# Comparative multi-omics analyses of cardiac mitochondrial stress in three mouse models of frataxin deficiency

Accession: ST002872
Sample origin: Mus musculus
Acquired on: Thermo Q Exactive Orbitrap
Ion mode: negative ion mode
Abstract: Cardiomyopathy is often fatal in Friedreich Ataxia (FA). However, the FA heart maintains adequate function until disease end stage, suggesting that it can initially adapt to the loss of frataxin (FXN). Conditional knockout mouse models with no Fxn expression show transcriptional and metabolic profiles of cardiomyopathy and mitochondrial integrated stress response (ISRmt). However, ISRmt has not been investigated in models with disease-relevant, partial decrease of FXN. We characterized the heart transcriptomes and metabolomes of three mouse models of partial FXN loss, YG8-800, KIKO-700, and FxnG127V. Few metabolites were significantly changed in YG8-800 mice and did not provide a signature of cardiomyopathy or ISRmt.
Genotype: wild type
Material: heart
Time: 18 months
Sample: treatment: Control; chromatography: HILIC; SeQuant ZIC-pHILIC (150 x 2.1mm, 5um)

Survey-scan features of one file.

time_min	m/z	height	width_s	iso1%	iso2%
11.94	116.929	9.2e4	13	-	-
11.94	162.041	7.9e4	13	-	-
11.94	166.054	7.2e4	106	-	-
11.94	390.981	6.8e4	26	-	-
11.94	195.906	6.6e4	14	-	-
11.94	447.004	4.8e4	9	-	-
11.94	233.078	4.7e4	9	-	-
11.94	364.985	3.8e4	10	-	-
11.94	467.033	3.4e4	5	-	-
11.94	379.069	3.0e4	9	-	-
11.94	304.981	2.1e4	5	-	-
11.96	324.087	3.0e5	8	-	-
11.96	308.099	1.3e5	9	-	-
11.96	344.971	1.2e5	6	-	-
11.96	357.104	9.2e4	10	-	-
11.96	422.949	6.1e4	5	-	-
11.96	217.119	5.5e4	11	-	-
11.96	274.991	4.6e4	11	-	-
11.96	112.955	4.2e4	19	-	-
11.96	356.995	4.0e4	5	-	-
11.96	320.075	3.9e4	5	-	-
11.96	228.965	3.0e4	16	-	-
11.96	266.088	2.9e4	10	-	-
11.96	250.988	2.8e4	5	-	-
11.96	318.003	2.6e4	6	-	-
11.98	351.070	1.8e5	6	-	-
11.98	222.015	1.4e5	10	-	-
11.98	335.012	9.2e4	8	-	-
11.98	404.938	7.8e4	6	-	-
11.98	282.999	7.8e4	8	-	-
11.98	318.059	7.0e4	5	-	-
11.98	327.960	5.2e4	6	-	-
11.98	182.046	4.6e4	19	-	-
11.98	230.973	4.4e4	6	-	-
11.98	249.983	4.4e4	6	-	-
11.98	217.989	3.3e4	8	-	-
11.98	303.013	3.2e4	20	-	-
11.98	500.072	2.6e4	6	-	-
12.01	478.090	2.4e5	9	-	-
12.01	334.008	1.8e5	9	-	-
12.01	554.113	1.1e5	8	-	-
12.01	480.112	8.0e4	8	-	-
12.01	261.001	7.5e4	16	-	-
12.01	260.089	7.2e4	13	-	-
12.01	317.028	5.3e4	18	-	-
12.01	432.102	4.6e4	6	-	-
12.01	528.003	4.0e4	5	-	-
12.01	342.966	4.0e4	10	-	-
12.01	486.043	2.9e4	15	-	-
12.01	333.059	2.5e4	6	-	-
12.03	258.038	1.5e5	11	-	-
12.03	506.021	1.4e5	14	-	-
12.03	268.983	9.5e4	19	-	-
12.03	518.069	9.0e4	16	-	-
12.03	143.108	8.2e4	448	-	-
12.03	296.021	7.6e4	18	-	-
12.03	444.943	6.5e4	15	-	-
12.03	558.997	6.2e4	14	-	-
12.03	281.031	6.0e4	9	-	-
12.03	127.003	5.8e4	5	-	-
12.03	376.065	4.7e4	6	-	-
12.03	472.063	4.5e4	11	-	-
12.03	614.124	4.4e4	9	-	-
12.03	480.964	4.2e4	13	-	-
12.03	430.052	4.1e4	9	-	-
12.03	307.044	3.6e4	14	-	-
12.03	351.033	3.5e4	14	-	-
12.03	700.017	2.6e4	11	-	-
12.05	171.066	1.2e5	14	-	-
12.05	300.049	9.6e4	18	-	-
12.05	281.044	8.3e4	11	-	-
12.05	372.070	8.3e4	9	-	-
12.05	420.997	7.1e4	14	-	-
12.05	468.033	6.6e4	14	-	-
12.05	678.035	5.8e4	10	-	-
12.05	333.023	4.3e4	18	-	-
12.05	462.954	3.4e4	11	-	-
12.07	348.909	7.2e4	16	-	-
12.07	349.018	7.1e4	14	-	-
12.07	267.990	5.2e4	14	-	-
12.07	387.014	4.6e4	12	-	-
12.07	234.002	4.1e4	15	-	-
12.07	316.020	3.9e4	12	-	-
12.07	142.016	3.9e4	7	-	-
12.07	101.036	3.7e4	99	-	-
12.07	164.994	3.6e4	97	-	-
12.07	272.018	2.9e4	13	-	-
12.07	163.015	2.6e4	28	-	-
12.07	204.999	2.5e4	35	-	-
12.09	71.014	1.4e5	19	-	-
12.09	157.014	6.2e4	15	-	-
12.09	187.098	5.6e4	43	-	-
12.09	573.040	5.5e4	7	-	-
12.09	389.030	4.7e4	15	-	-
12.09	850.049	4.3e4	9	-	-
12.09	303.048	3.8e4	6	-	-
12.09	119.039	3.4e4	59	-	-
12.09	552.989	3.3e4	6	-	-
12.09	177.048	2.8e4	33	-	-
12.09	154.026	2.8e4	37	-	-
